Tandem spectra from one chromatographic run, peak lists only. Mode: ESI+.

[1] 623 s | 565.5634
peak_mz	I(rel)
158.9629	799
226.9501	683
281.2955	1462
282.2350	494
282.2794	9999
283.2845	1878
284.2859	547
299.3044	2890
309.3264	770
310.3105	7123
311.3099	1366
327.3382	2732
328.3400	586
563.3228	450
563.3731	654
565.5667	663

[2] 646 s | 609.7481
peak_mz	I(rel)
158.9653	547
162.9969	679
226.9548	1101
389.2561	702
447.3014	856
467.3114	462
505.3325	639
609.7470	9999

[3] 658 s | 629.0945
peak_mz	I(rel)
90.9762	448
117.0924	428
158.9639	1284
175.1336	495
218.9168	460
223.0661	341
226.9528	923
380.2501	654
389.2494	1038
409.2652	452
438.2827	384
438.7929	361
447.2916	396
467.3196	444
467.8070	321
496.3394	456
496.8232	353
505.3275	793
554.3664	377
563.3796	610
621.4156	753
629.0967	9999

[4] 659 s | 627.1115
peak_mz	I(rel)
90.9777	4897
158.9651	8647
175.1336	1784
216.9238	7206
218.9215	2197
226.9520	9999
342.2209	3364
351.2244	2998
355.0786	1739
380.2495	2654
389.2592	6957
438.2910	2289
447.2907	2539
448.2865	2197
467.8108	2197
496.3271	2700
503.3262	1808
505.3367	4668
621.4221	3044
624.0334	9540
624.4139	2311
625.4011	2036

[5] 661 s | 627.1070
peak_mz	I(rel)
90.9788	4157
158.9635	4077
175.1354	1664
216.9223	4826
218.9196	1846
226.9494	9999
233.1730	2272
294.9388	1643
299.0583	1561
371.2443	1987
380.2383	3366
389.2519	3974
409.2708	2778
438.2867	2008
447.2916	2800
505.3337	4462
506.3347	1704
525.3527	1704
563.3788	2373
564.3818	1643
621.4075	2800
624.0294	6855

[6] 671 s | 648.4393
peak_mz	I(rel)
107.9665	402
158.9648	779
175.0353	616
216.9230	407
218.9176	432
226.9514	1241
351.2270	483
371.2337	407
380.2561	809
389.2453	443
447.2970	438
503.3179	417
505.3290	519
621.4243	702
646.4284	682
648.4460	9999

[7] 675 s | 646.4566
peak_mz	I(rel)
117.0911	7358
158.9611	6142
175.1320	8022
216.9247	6093
218.9204	5126
226.9531	7309
313.1978	4975
322.2035	5229
351.2271	6293
380.2464	4821
389.2576	7260
409.2698	7260
409.7761	6191
438.2870	8730
447.2951	9086
448.2910	6293
496.3314	6650
505.3361	9999
563.3735	5786
564.3840	4873
621.4173	9442
622.4213	6093

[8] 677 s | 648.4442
peak_mz	I(rel)
157.1019	224
158.9651	507
162.9984	260
175.0346	341
175.1304	213
186.1247	279
226.9525	591
351.2267	223
380.2452	273
389.2511	531
409.2710	297
438.2903	411
438.8010	256
447.2915	578
467.3067	271
496.3404	243
505.3347	466
506.3275	206
563.3705	221
621.4182	421
646.4285	299
648.4421	9999

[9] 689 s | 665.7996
peak_mz	I(rel)
117.0906	976
157.1029	1277
158.9639	6215
186.1265	803
226.9516	9999
233.1757	1222
380.2473	721
389.2523	940
409.2613	1067
439.2934	885
448.2943	702
467.3112	1031
467.8190	839
505.3319	721
554.3695	922
621.3992	757
622.4233	776
651.7579	757
663.4133	776

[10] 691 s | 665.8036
peak_mz	I(rel)
87.0454	3029
90.9782	942
117.0907	1044
158.9630	2259
175.1336	1499
226.9507	9999
233.1782	901
294.9378	1013
313.2061	861
380.2394	1053
389.2540	1955
409.2670	952
409.7682	1175
438.2898	1510
447.2946	1338
467.3117	2107
496.3288	1196
505.3388	1540
525.8522	1094
563.3838	1418
621.4237	1489
663.4188	1033

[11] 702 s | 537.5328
peak_mz	I(rel)
281.2938	1701
282.2784	9999
283.2835	2158
299.3052	1832
300.3087	710

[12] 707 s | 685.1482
peak_mz	I(rel)
87.0455	6396
158.9654	9999
175.0329	3347
175.1330	4152
226.9525	6991
311.0087	3813
380.2415	3388
389.2505	3899
438.2812	3220
447.2952	4365
467.3056	4406
505.3386	4321
516.3527	3772
621.4265	5722
671.1100	3645
679.4742	4025
683.4417	5678

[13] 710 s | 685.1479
peak_mz	I(rel)
87.0458	7851
117.0915	6576
157.1032	3508
158.9639	6664
175.0305	4035
215.1434	4343
226.9490	7455
291.2260	3684
313.1947	3728
342.2195	4299
389.2566	7499
409.2668	8813
409.7670	3728
438.2869	8114
438.7850	9999
447.2854	5703
467.3091	8944
496.3324	6796
505.3416	7236
525.3521	3991
621.4158	8554
679.4620	4956

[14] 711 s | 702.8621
peak_mz	I(rel)
90.9782	856
158.9641	2763
226.9511	9999
230.9854	574
362.9258	1203
430.9145	493
699.9546	463

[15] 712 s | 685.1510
peak_mz	I(rel)
87.0452	4140
117.0911	5898
157.1246	5390
158.9647	4453
175.0337	5624
175.1336	4570
186.1236	5546
226.9511	7655
389.2502	9999
409.2691	6601
409.7635	3632
438.2834	3984
438.7933	5663
447.2970	9960
466.3020	3789
467.3135	4960
467.7941	4765
496.3325	6327
505.3372	5195
563.3765	6562
679.4565	5117
683.4427	4101

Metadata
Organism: Mus musculus
Instrument: maXis
Preparation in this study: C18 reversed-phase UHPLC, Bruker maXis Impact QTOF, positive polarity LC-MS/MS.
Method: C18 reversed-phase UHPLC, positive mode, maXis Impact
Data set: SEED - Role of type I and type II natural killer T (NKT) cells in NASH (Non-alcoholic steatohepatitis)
